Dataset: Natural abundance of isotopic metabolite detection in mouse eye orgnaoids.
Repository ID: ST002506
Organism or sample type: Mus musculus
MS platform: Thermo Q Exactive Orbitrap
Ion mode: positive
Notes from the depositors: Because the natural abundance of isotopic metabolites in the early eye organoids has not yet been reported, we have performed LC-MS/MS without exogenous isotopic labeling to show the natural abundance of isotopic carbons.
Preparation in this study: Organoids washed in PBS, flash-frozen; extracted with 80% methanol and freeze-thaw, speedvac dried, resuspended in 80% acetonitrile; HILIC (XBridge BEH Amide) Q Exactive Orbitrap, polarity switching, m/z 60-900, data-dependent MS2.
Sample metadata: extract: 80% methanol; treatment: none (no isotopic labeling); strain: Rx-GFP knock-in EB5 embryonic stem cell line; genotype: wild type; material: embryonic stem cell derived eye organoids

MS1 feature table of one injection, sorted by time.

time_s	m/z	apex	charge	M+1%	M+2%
436	120.116	1.3e5	-	-	-
437	205.087	7.4e5	-	-	-
437	182.084	5.7e5	-	-	-
437	148.133	4.2e5	-	-	-
437	518.212	2.2e5	-	-	-
437	557.222	1.7e5	-	-	-
437	133.087	1.2e5	-	-	-
437	169.115	1.1e5	-	-	-
439	370.175	2.0e5	-	-	-
439	117.057	1.7e5	-	-	-
439	523.239	1.2e5	-	-	-
439	90.082	9.8e4	-	-	-
439	105.074	8.5e4	-	-	-
440	104.118	3.7e5	-	-	-
440	104.100	2.6e5	-	-	-
440	126.055	1.6e5	-	-	-
440	104.134	1.3e5	-	-	-
442	116.073	1.6e5	-	-	-
442	485.230	1.5e5	-	-	-
444	60.081	6.1e5	-	-	-
444	132.093	5.6e5	-	-	-
444	104.136	3.6e5	-	-	-
444	132.066	3.4e5	-	-	-
444	210.095	3.0e5	-	-	-
444	169.094	1.8e5	-	-	-
445	166.145	2.5e5	-	-	-
447	166.074	7.4e5	-	-	-
447	174.112	3.5e5	-	-	-
447	166.104	2.7e5	-	-	-
447	191.089	2.6e5	-	-	-
447	379.170	2.4e5	-	-	-
447	121.065	2.1e5	-	-	-
447	173.110	1.3e5	-	-	-
447	279.093	1.3e5	-	-	-
447	108.084	9.9e4	-	-	-
448	120.076	9.7e5	-	-	-
448	132.083	7.6e5	-	-	-
448	166.061	5.3e5	-	-	-
448	60.056	3.8e5	-	-	-
448	120.086	3.2e5	-	-	-
448	91.054	2.9e5	-	-	-
448	484.228	2.7e5	-	-	-
448	132.053	2.4e5	-	-	-
448	245.096	2.0e5	-	-	-
448	147.168	2.0e5	-	-	-
448	204.042	2.0e5	-	-	-
448	120.073	2.0e5	-	-	-
448	104.057	1.6e5	-	-	-
448	241.154	1.5e5	-	-	-
448	104.061	1.2e5	-	-	-
448	86.090	1.2e5	-	-	-
448	413.154	9.3e4	-	-	-
450	132.084	6.8e5	-	-	-
450	122.087	4.2e5	-	-	-
450	166.101	2.7e5	-	-	-
450	331.164	2.2e5	-	-	-
450	144.149	1.5e5	-	-	-
450	268.133	1.1e5	-	-	-
450	256.121	8.7e4	-	-	-
452	166.098	7.8e5	-	-	-
452	132.061	6.1e5	-	-	-
452	192.101	5.2e5	-	-	-
452	132.144	4.2e5	-	-	-
452	166.029	3.8e5	-	-	-
452	120.102	3.1e5	-	-	-
452	92.061	2.4e5	-	-	-
452	120.088	2.3e5	-	-	-
452	131.053	1.4e5	-	-	-
452	466.221	9.0e4	-	-	-
453	129.138	5.8e5	-	-	-
453	166.110	4.1e5	-	-	-
453	192.065	3.6e5	-	-	-
453	145.084	2.2e5	-	-	-
453	129.102	1.8e5	-	-	-
453	226.024	1.5e5	-	-	-
453	244.063	1.4e5	-	-	-
453	86.105	1.3e5	-	-	-
453	121.087	1.2e5	-	-	-
453	78.046	1.1e5	-	-	-
453	360.176	1.0e5	-	-	-
455	69.070	5.6e5	-	-	-
455	450.244	3.8e5	1	46	-
455	210.050	2.4e5	-	-	-
455	297.180	2.1e5	-	-	-
455	199.107	1.9e5	-	-	-
455	148.088	1.7e5	-	-	-
455	73.028	7.7e4	-	-	-
457	186.122	1.5e5	-	-	-
457	231.074	1.4e5	-	-	-
457	298.095	1.0e5	-	-	-
458	202.136	1.6e5	-	-	-
458	342.169	1.4e5	-	-	-
458	119.081	9.8e4	-	-	-
458	206.077	9.3e4	-	-	-
458	432.236	9.1e4	-	-	-
460	416.260	7.1e5	1	33	18
460	190.089	6.5e5	-	-	-
460	146.096	5.8e5	-	-	-
460	188.143	4.7e5	-	-	-
460	100.112	4.4e5	-	-	-
460	216.151	3.7e5	-	-	-
460	235.152	2.2e5	-	-	-
460	210.079	1.9e5	-	-	-
460	197.128	1.6e5	-	-	-
460	126.066	1.6e5	-	-	-
460	285.102	1.1e5	-	-	-
460	120.102	1.1e5	-	-	-
461	204.105	1.0e6	-	-	-
461	132.142	9.7e5	-	-	-
461	122.096	4.8e5	-	-	-
461	188.128	4.5e5	-	-	-
461	345.186	4.3e5	-	-	-
461	263.196	3.0e5	-	-	-
461	145.069	2.6e5	-	-	-
461	214.145	2.4e5	-	-	-
461	151.097	2.3e5	-	-	-
461	128.117	2.2e5	-	-	-
461	141.066	2.1e5	-	-	-
461	188.138	2.1e5	-	-	-
461	201.123	2.0e5	-	-	-
461	131.053	1.7e5	-	-	-
461	271.096	1.2e5	-	-	-
461	94.065	1.1e5	-	-	-
461	361.164	7.7e4	-	-	-
463	86.093	8.9e5	-	-	-
463	132.087	7.6e5	-	-	-
463	172.115	1.9e5	-	-	-
463	128.082	1.6e5	-	-	-
463	75.031	1.4e5	-	-	-
463	140.117	1.4e5	-	-	-
465	86.105	2.0e5	-	-	-
465	86.088	1.7e5	-	-	-
466	161.127	3.9e5	-	-	-
466	216.123	2.5e5	-	-	-
466	170.058	1.9e5	-	-	-
466	346.188	1.6e5	-	-	-
466	170.117	1.6e5	-	-	-
466	202.117	9.2e4	-	-	-
468	201.167	8.0e5	-	-	-
468	132.116	7.3e5	-	-	-
468	196.096	2.0e5	-	-	-
468	181.097	1.9e5	-	-	-
468	106.050	1.9e5	-	-	-
468	87.103	1.8e5	-	-	-
468	80.948	1.2e5	-	-	-
470	132.111	8.5e5	-	-	-
470	171.076	5.9e5	-	-	-
470	148.060	5.3e5	-	-	-
470	153.066	5.1e5	-	-	-
470	159.076	5.0e5	-	-	-
470	132.133	2.4e5	-	-	-
470	172.097	2.3e5	-	-	-
470	138.054	2.1e5	-	-	-
470	160.088	2.1e5	-	-	-
470	187.117	2.1e5	-	-	-
470	156.076	1.6e5	-	-	-
470	116.134	1.5e5	-	-	-
470	185.110	1.5e5	-	-	-
470	155.081	1.4e5	-	-	-
470	217.097	1.3e5	-	-	-
470	204.123	1.2e5	-	-	-
470	126.067	1.1e5	-	-	-
470	67.042	8.4e4	-	-	-
471	206.121	7.0e5	-	-	-
471	150.112	6.8e5	-	-	-
471	82.065	4.5e5	-	-	-
471	195.112	4.5e5	-	-	-
471	115.075	3.0e5	-	-	-
471	198.122	2.5e5	-	-	-
471	326.192	2.3e5	-	-	-
471	229.154	2.2e5	-	-	-
471	145.108	1.9e5	-	-	-
471	209.128	1.9e5	-	-	-
471	173.101	1.8e5	-	-	-
471	184.107	1.7e5	-	-	-
471	189.097	1.5e5	-	-	-
471	107.108	1.1e5	-	-	-
471	188.091	1.1e5	-	-	-
471	211.108	1.1e5	-	-	-
471	187.126	1.0e5	-	-	-
473	132.085	1.0e6	-	-	-
473	120.066	1.0e6	-	-	-
473	76.039	7.5e5	-	-	-
473	80.049	3.7e5	-	-	-
473	132.126	2.4e5	-	-	-
473	114.091	2.1e5	-	-	-
473	73.065	6.0e4	-	-	-
474	144.065	8.7e5	-	-	-
474	158.081	7.2e5	-	-	-
474	86.099	7.2e5	-	-	-
474	173.092	6.6e5	-	-	-
474	146.072	5.4e5	-	-	-
474	215.139	4.9e5	-	-	-
474	175.106	4.4e5	-	-	-
474	132.066	4.3e5	-	-	-
474	162.076	4.3e5	-	-	-
474	124.039	4.1e5	-	-	-
474	132.121	3.7e5	-	-	-
474	215.148	3.6e5	-	-	-
474	186.113	3.5e5	-	-	-
